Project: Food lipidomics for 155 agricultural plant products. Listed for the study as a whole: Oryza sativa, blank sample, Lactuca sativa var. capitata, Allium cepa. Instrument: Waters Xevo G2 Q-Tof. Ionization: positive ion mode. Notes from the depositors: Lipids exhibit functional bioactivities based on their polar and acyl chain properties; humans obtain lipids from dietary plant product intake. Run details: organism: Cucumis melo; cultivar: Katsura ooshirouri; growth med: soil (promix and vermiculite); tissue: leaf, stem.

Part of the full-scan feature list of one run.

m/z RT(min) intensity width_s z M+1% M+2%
919.7068 8.40 1.2e3 6 - - -
155.1188 8.40 4.7e2 3 - - -
912.8093 8.41 1.3e3 8 - - -
893.5425 8.41 8.1e2 11 - - -
706.6370 8.41 6.9e2 4 - - -
766.6529 8.41 4.5e2 14 - - -
693.4354 8.41 4.3e2 12 - - -
1000.8538 8.41 3.2e2 6 - - -
954.8116 8.42 6.7e2 3 - - -
970.8206 8.42 5.9e2 6 - - -
688.6042 8.42 5.5e2 6 1 51 -
183.1462 8.42 5.1e2 4 - - -
846.7446 8.42 3.4e2 4 - - -
427.3898 8.42 3.0e2 5 - - -
190.9595 8.43 7.1e2 6 - - -
114.0937 8.43 5.4e2 7 - - -
710.4669 8.43 4.7e2 14 - - -
1037.8747 8.43 4.0e2 4 - - -
977.8505 8.43 3.8e2 6 - - -
207.1620 8.43 3.4e2 11 - - -
888.7748 8.43 3.1e2 6 - - -
762.7089 8.44 1.4e3 3 1 48 -
995.8337 8.44 1.1e3 8 - - -
902.8140 8.44 6.0e2 4 - - -
688.4984 8.45 1.1e3 12 - - -
894.5317 8.45 8.9e2 4 - - -
864.7995 8.45 8.9e2 6 - - -
1036.9061 8.45 6.8e2 6 - - -
967.8318 8.45 4.1e2 3 - - -
1204.3139 8.45 3.8e2 4 - - -
977.8172 8.45 3.5e2 6 - - -
1202.3335 8.45 3.5e2 5 - - -
750.6308 8.45 3.4e2 3 - - -
888.8206 8.45 3.2e2 6 - - -
976.8265 8.46 6.1e2 3 - - -
914.8286 8.46 4.4e2 6 - - -
978.8323 8.47 8.5e2 5 - - -
872.5814 8.47 7.4e2 4 - - -
188.9594 8.47 6.7e2 14 - - -
872.5390 8.47 4.8e2 7 - - -
778.5348 8.47 4.0e2 3 - - -
784.5918 8.47 3.2e2 3 - - -
1205.3375 8.47 3.2e2 6 - - -
810.7405 8.48 1.2e3 5 - - -
811.7543 8.48 7.6e2 7 - - -
756.5521 8.48 6.1e2 4 - - -
758.5723 8.48 5.3e2 2 - - -
779.5308 8.48 4.2e2 7 - - -
207.1592 8.48 4.2e2 9 - - -
760.5702 8.48 3.6e2 2 - - -
183.1499 8.49 7.5e2 11 - - -
199.1650 8.49 3.3e2 6 - - -
869.6967 8.51 1.2e3 4 - - -
854.6993 8.51 1.1e3 8 - - -
978.8739 8.51 9.9e2 6 - - -
936.8185 8.51 8.4e2 4 1 28 -
922.8055 8.51 7.5e2 9 - - -
392.2858 8.51 6.6e2 7 - - -
870.6890 8.51 6.6e2 5 - - -
427.3802 8.51 6.0e2 5 - - -
976.8455 8.51 3.9e2 7 - - -
893.8148 8.52 8.2e2 7 - - -
190.9573 8.52 8.2e2 7 - - -
1143.3565 8.52 7.1e2 3 - - -
862.7481 8.52 6.4e2 6 - - -
982.8730 8.52 4.0e2 5 - - -
142.1205 8.52 3.8e2 5 - - -
575.4933 8.52 3.6e2 7 - - -
1145.3786 8.52 3.1e2 7 - - -
782.7501 8.54 1.0e3 6 1 50 -
950.8250 8.54 6.3e2 5 - - -
129.1037 8.55 5.6e2 22 - - -
873.5634 8.55 4.1e2 7 - - -
1041.8816 8.55 3.7e2 7 - - -
714.4942 8.57 6.4e2 8 - - -
965.8063 8.57 5.9e2 8 - - -
878.7713 8.57 3.6e2 9 - - -
1005.8929 8.57 3.1e2 6 - - -
991.8796 8.59 8.4e2 8 - - -
125.1051 8.59 4.4e2 8 - - -
156.1388 8.59 3.7e2 17 - - -
953.8212 8.59 3.6e2 7 - - -
963.8231 8.59 3.3e2 3 - - -
930.8272 8.60 9.9e2 17 1 24 -
838.7777 8.60 6.4e2 7 - - -
392.2786 8.60 5.5e2 4 - - -
545.5021 8.60 4.6e2 7 - - -
706.6472 8.60 4.3e2 6 - - -
395.3628 8.61 1.5e3 3 1 27 -
687.6423 8.61 1.2e3 5 - - -
895.7194 8.61 5.3e2 7 - - -
714.5086 8.61 4.8e2 21 - - -
811.7454 8.61 3.5e2 3 - - -
942.8120 8.62 9.0e2 4 - - -
125.1088 8.62 5.8e2 23 - - -
756.5406 8.62 5.3e2 12 - - -
674.5758 8.62 3.2e2 11 - - -
792.5519 8.64 6.4e2 11 - - -
758.5654 8.64 5.8e2 8 - - -
114.0904 8.64 5.7e2 12 - - -
139.1275 8.64 3.3e2 7 - - -
994.8590 8.65 1.4e3 8 1 76 -
990.8638 8.65 1.3e3 12 - - -
395.3679 8.65 1.3e3 3 1 31 -
688.4872 8.65 1.1e3 19 - - -
837.7686 8.65 8.0e2 14 - - -
912.8000 8.65 5.7e2 4 1 76 -
780.5589 8.65 5.4e2 14 - - -
1030.8971 8.65 4.4e2 8 - - -
658.6415 8.67 7.4e2 6 - - -
895.7067 8.67 6.8e2 10 1 65 -
691.5167 8.67 4.3e2 13 - - -
931.8452 8.67 3.4e2 6 - - -
912.7781 8.67 3.0e2 8 - - -
921.7351 8.69 8.8e2 5 - - -
931.8046 8.69 6.8e2 5 - - -
970.8411 8.69 6.2e2 11 - - -
784.5708 8.69 3.2e2 6 - - -
929.8274 8.70 1.0e3 6 - - -
149.0267 8.70 8.9e2 14 - - -
171.1465 8.70 7.7e2 4 - - -
971.8511 8.70 6.1e2 9 - - -
956.8411 8.70 3.1e2 7 - - -
905.7544 8.71 1.2e3 9 1 66 -
756.5522 8.71 8.8e2 13 - - -
889.7871 8.71 8.4e2 6 - - -
914.8044 8.71 8.2e2 5 - - -
929.8102 8.71 7.1e2 9 - - -
188.9613 8.71 6.7e2 7 - - -
929.8526 8.71 5.8e2 8 - - -
710.6712 8.71 5.4e2 5 - - -
1018.8849 8.71 4.7e2 8 - - -
747.6618 8.73 9.7e2 4 - - -
183.1515 8.73 5.7e2 5 - - -
688.6093 8.73 5.7e2 5 - - -
894.5491 8.73 4.2e2 22 - - -
745.6543 8.76 6.7e2 7 - - -
205.1940 8.76 4.4e2 5 - - -
796.7396 8.76 4.3e2 9 - - -
137.1094 8.76 3.1e2 14 - - -
733.6716 8.78 5.4e2 7 - - -
392.2816 8.78 4.0e2 6 - - -
170.1531 8.78 3.1e2 9 - - -
865.7966 8.78 1.3e3 6 - - -
170.1301 8.78 1.3e3 83 - - -
128.1084 8.78 8.5e2 14 - - -
687.6035 8.78 7.8e2 2 - - -
712.4823 8.78 7.5e2 15 - - -
1020.8710 8.78 7.1e2 6 - - -
690.4925 8.78 6.8e2 5 - - -
392.2899 8.78 6.6e2 8 - - -
427.3717 8.78 4.6e2 12 - - -
766.6608 8.78 3.6e2 6 - - -
747.6893 8.79 1.2e3 7 - - -
691.6060 8.79 8.1e2 5 - - -
888.8248 8.79 6.7e2 2 - - -
689.4907 8.79 5.2e2 6 - - -
661.5940 8.79 5.0e2 1 - - -
674.5956 8.79 4.4e2 2 - - -
748.6700 8.79 4.1e2 4 - - -
709.5867 8.79 3.6e2 7 - - -
893.5620 8.79 4.8e2 5 - - -
1276.3439 8.79 3.8e2 2 1 126 -
383.3638 8.79 3.8e2 2 - - -
279.2356 8.79 3.0e2 3 - - -
114.0935 8.80 7.0e2 6 - - -
992.8521 8.80 6.4e2 2 1 84 -
836.7525 8.80 6.0e2 1 - - -
713.4873 8.80 4.4e2 7 - - -
121.1223 8.80 3.9e2 3 - - -
716.5102 8.80 3.4e2 2 - - -
848.7701 8.80 3.2e2 4 - - -
125.1042 8.80 3.1e2 1 - - -
747.6751 8.80 1.2e3 1 - - -
950.8204 8.80 1.0e3 6 1 86 75
1021.8762 8.80 7.2e2 4 - - -
1008.8458 8.80 4.7e2 3 - - -
158.1591 8.80 3.5e2 9 - - -
871.5715 8.80 1.3e3 15 - - -
688.4948 8.80 1.2e3 5 - - -
1005.8183 8.80 1.2e3 7 - - -
732.6690 8.80 9.8e2 2 - - -
796.7504 8.80 8.4e2 2 - - -
863.7998 8.80 6.0e2 1 - - -
719.6473 8.80 4.4e2 2 - - -
680.6186 8.80 3.5e2 4 - - -
301.2195 8.80 3.3e2 6 - - -
747.6028 8.81 9.2e2 4 - - -
1278.3298 8.81 6.7e2 4 - - -
301.2161 8.81 6.2e2 2 - - -
893.5403 8.81 4.8e2 1 - - -
938.8223 8.81 4.7e2 2 1 77 -
151.1255 8.81 4.6e2 19 - - -
188.9595 8.81 1.2e3 4 - - -
829.7147 8.81 5.4e2 4 - - -
142.1249 8.81 4.5e2 7 - - -
395.3589 8.81 4.5e2 5 - - -
994.8602 8.82 5.9e2 2 1 75 -
695.4660 8.82 4.5e2 2 - - -
338.3435 8.82 4.2e2 14 - - -
673.5924 8.82 1.0e3 2 1 48 -
871.5568 8.82 9.2e2 3 1 61 -
864.7936 8.82 6.3e2 8 - - -
865.8146 8.82 5.9e2 4 - - -
758.5518 8.82 4.9e2 5 - - -
853.8116 8.83 1.0e3 5 - - -
171.1503 8.83 4.7e2 5 - - -
969.8390 8.84 1.2e3 3 - - -
855.7442 8.84 8.0e2 6 - - -
992.8314 8.84 7.0e2 2 - - -
802.7489 8.84 6.8e2 5 - - -
894.8061 8.84 5.0e2 5 - - -
714.4907 8.84 4.4e2 3 - - -
931.7751 8.85 9.7e2 4 1 66 -
922.8293 8.85 3.0e2 4 - - -
954.8425 8.87 7.7e2 5 1 55 -
423.3993 8.87 3.9e2 4 - - -
979.8289 8.87 3.9e2 4 - - -
673.4714 8.87 3.8e2 5 - - -
1044.8818 8.87 3.2e2 4 - - -
920.8363 8.87 8.7e2 13 - - -
853.7905 8.87 7.3e2 7 - - -
1024.8713 8.87 6.2e2 3 - - -
1277.3318 8.87 4.2e2 3 - - -
996.8587 8.87 3.8e2 6 - - -
741.6811 8.88 6.7e2 5 1 75 -
879.7907 8.88 5.7e2 5 - - -
1063.9172 8.88 3.5e2 5 - - -
701.6659 8.89 9.0e2 5 - - -
893.5368 8.89 6.2e2 4 - - -
710.4743 8.89 4.5e2 7 1 46 -
170.1308 8.90 1.2e3 6 - - -
966.8069 8.90 1.1e3 3 - - -
893.8341 8.90 1.0e3 4 - - -
673.5717 8.90 5.2e2 3 - - -
831.7711 8.90 3.4e2 2 - - -
742.7035 8.90 7.0e2 6 - - -
908.5166 8.90 3.8e2 4 - - -
545.5035 8.91 9.7e2 3 - - -
839.7969 8.91 3.9e2 2 - - -
129.1098 8.91 3.8e2 4 - - -
833.7936 8.91 3.8e2 3 - - -
759.5656 8.92 4.4e2 7 - - -
874.7864 8.92 3.6e2 5 - - -
158.1544 8.92 3.3e2 7 - - -
818.7663 8.92 3.3e2 5 - - -
889.8177 8.92 3.2e2 6 - - -
183.1510 8.94 7.0e2 7 - - -
890.8107 8.94 6.3e2 10 - - -
698.6880 8.94 6.1e2 4 - - -
946.8250 8.94 6.0e2 7 - - -
880.8006 8.94 5.3e2 4 - - -
704.6248 8.94 4.6e2 4 - - -
714.5116 8.94 3.5e2 4 - - -
838.7784 8.95 1.4e3 10 - - -
791.7104 8.95 9.0e2 6 - - -
735.6797 8.95 4.4e2 9 - - -
695.4522 8.95 4.2e2 8 - - -
793.7391 8.95 3.3e2 4 - - -
880.8390 8.95 3.3e2 4 - - -
395.3596 8.96 1.2e3 7 - - -
688.4826 8.96 1.1e3 10 - - -
905.8151 8.96 1.0e3 4 - - -
871.5502 8.96 8.5e2 5 - - -
897.7319 8.96 6.0e2 4 - - -
545.5153 8.96 5.9e2 6 - - -
139.1223 8.96 5.8e2 13 - - -
932.8554 8.96 5.5e2 2 - - -
398.3874 8.96 4.3e2 9 - - -
217.1978 8.96 3.5e2 4 - - -
151.1217 8.97 1.0e3 5 - - -
756.5458 8.97 5.7e2 5 - - -
906.8356 8.97 5.1e2 5 - - -
427.3854 8.97 4.0e2 5 - - -
450.3587 8.97 5.5e2 8 - - -
889.5329 8.97 5.1e2 7 - - -
746.6850 8.97 5.0e2 5 - - -
301.2152 8.97 3.4e2 4 - - -
191.1807 8.97 3.3e2 7 - - -
992.8878 8.98 1.2e3 5 - - -
760.6944 8.98 8.6e2 5 - - -
147.9362 8.98 5.9e2 5 - - -
811.8005 8.98 5.1e2 7 - - -
759.6663 8.98 5.0e2 3 - - -
170.1348 8.98 4.7e2 3 - - -
712.6679 8.98 4.3e2 6 - - -
1007.9012 8.98 4.2e2 4 - - -
1393.2442 8.98 3.7e2 5 1 99 -
947.8322 8.98 3.6e2 7 1 82 37
395.3695 8.99 1.3e3 3 - - -
890.7915 8.99 6.1e2 5 - - -
891.8238 8.99 6.0e2 9 - - -
906.8505 8.99 3.3e2 5 - - -
747.6790 8.99 3.2e2 7 - - -
203.1810 8.99 3.1e2 7 - - -
1367.2257 8.99 3.0e2 6 - - -
712.4883 9.00 5.8e2 7 - - -
721.6570 9.00 3.9e2 4 - - -
783.4999 9.00 3.4e2 6 - - -
167.0359 9.00 3.4e2 8 - - -
156.1400 9.00 3.4e2 8 - - -
733.6718 9.00 3.2e2 6 - - -
1227.8436 9.00 3.2e2 7 - - -
994.8697 9.01 1.1e3 5 1 42 -
810.7900 9.01 1.0e3 5 - - -
920.8573 9.01 7.3e2 7 - - -
907.7807 9.01 5.8e2 4 - - -
734.6817 9.01 5.7e2 5 - - -
129.1039 9.01 5.4e2 6 - - -
1125.9009 9.01 5.3e2 5 - - -
880.8160 9.01 4.6e2 5 - - -
810.7444 9.01 3.7e2 9 - - -
993.8618 9.02 8.5e2 8 - - -
537.4443 9.02 7.3e2 6 - - -
995.8945 9.02 5.9e2 4 - - -
396.3705 9.02 4.9e2 8 - - -
142.1228 9.02 4.1e2 4 - - -
890.0381 9.02 3.4e2 7 - - -
715.4929 9.02 3.2e2 3 - - -
395.3640 9.04 1.1e3 4 - - -
139.1264 9.04 4.1e2 6 - - -
843.7602 9.04 3.3e2 4 - - -
171.1432 9.05 7.0e2 4 - - -
427.3769 9.05 5.6e2 11 - - -
980.8544 9.05 3.5e2 4 - - -
972.8638 9.05 3.2e2 3 - - -
720.6423 9.06 1.0e3 1 - - -
979.8393 9.06 5.9e2 2 - - -
170.1533 9.06 5.6e2 4 - - -
894.5351 9.06 4.8e2 6 - - -
890.5586 9.06 3.4e2 2 - - -
199.1696 9.06 3.1e2 4 - - -
795.7056 9.06 3.0e2 6 - - -
791.7521 9.06 6.8e2 3 - - -
190.9577 9.06 6.8e2 10 - - -
114.0926 9.06 6.7e2 5 - - -
918.8467 9.06 6.4e2 1 - - -
881.6079 9.06 5.2e2 3 1 57 -
1126.9037 9.06 4.7e2 3 - - -
958.8082 9.06 3.0e2 2 - - -
831.7595 9.07 1.4e3 6 - - -
832.7803 9.07 1.3e3 5 1 60 24
536.4412 9.07 1.1e3 4 - - -
871.5774 9.07 1.1e3 2 - - -
149.9326 9.07 9.8e2 6 - - -
714.4927 9.07 5.8e2 4 - - -
125.1079 9.07 5.7e2 5 - - -
1023.8884 9.07 5.5e2 1 - - -
142.1258 9.07 4.4e2 11 - - -
279.1602 9.07 3.3e2 2 - - -
873.5787 9.07 3.2e2 3 - - -
147.9312 9.08 1.4e3 12 - - -
864.7821 9.08 6.6e2 7 - - -
562.5199 9.08 5.6e2 2 - - -
818.7670 9.08 5.6e2 5 - - -
301.2168 9.08 5.2e2 2 - - -
852.7999 9.08 4.9e2 2 - - -
881.6272 9.08 4.4e2 2 - - -
158.1539 9.08 4.2e2 6 - - -
636.6745 9.08 4.1e2 3 - - -
1022.8763 9.08 1.2e3 5 - - -
940.8261 9.08 9.6e2 2 1 79 -
942.8531 9.08 6.6e2 2 - - -
734.6827 9.08 6.2e2 1 - - -
748.6767 9.08 4.8e2 1 - - -
979.8664 9.08 4.4e2 5 - - -
369.3522 9.08 4.4e2 1 - - -
170.1293 9.09 1.4e3 17 - - -
756.5559 9.09 5.8e2 14 - - -
994.8840 9.09 5.0e2 2 - - -
689.6219 9.09 4.5e2 2 - - -
790.7436 9.09 9.5e2 4 - - -
537.4364 9.09 5.8e2 8 - - -
714.5167 9.09 4.9e2 4 - - -
716.5218 9.09 4.2e2 3 - - -
169.1346 9.10 1.5e3 37 - - -
871.5641 9.10 1.2e3 16 - - -
410.3801 9.10 1.0e3 3 - - -
865.7998 9.10 6.2e2 9 - - -
338.3408 9.10 3.4e2 5 - - -
419.3060 9.10 3.0e2 2 - - -
707.6491 9.10 9.9e2 5 - - -
207.1612 9.10 6.4e2 6 - - -
1063.9138 9.10 4.7e2 4 1 43 -
279.1559 9.10 4.6e2 2 - - -
905.8196 9.11 1.2e3 6 - - -
171.1497 9.11 4.7e2 8 - - -
747.6739 9.11 3.7e2 3 - - -
1064.9394 9.11 3.2e2 3 - - -
712.5063 9.11 3.0e2 4 - - -
907.7878 9.12 1.0e3 5 - - -
916.8381 9.12 4.8e2 6 - - -
864.8058 9.12 4.8e2 3 - - -
987.8468 9.12 3.8e2 4 - - -
982.8825 9.12 3.5e2 5 - - -
908.7657 9.13 6.4e2 6 1 28 -
1018.8876 9.13 6.2e2 4 - - -
973.8578 9.13 5.8e2 5 - - -
907.7326 9.14 8.5e2 5 - - -
973.8310 9.14 3.5e2 4 - - -
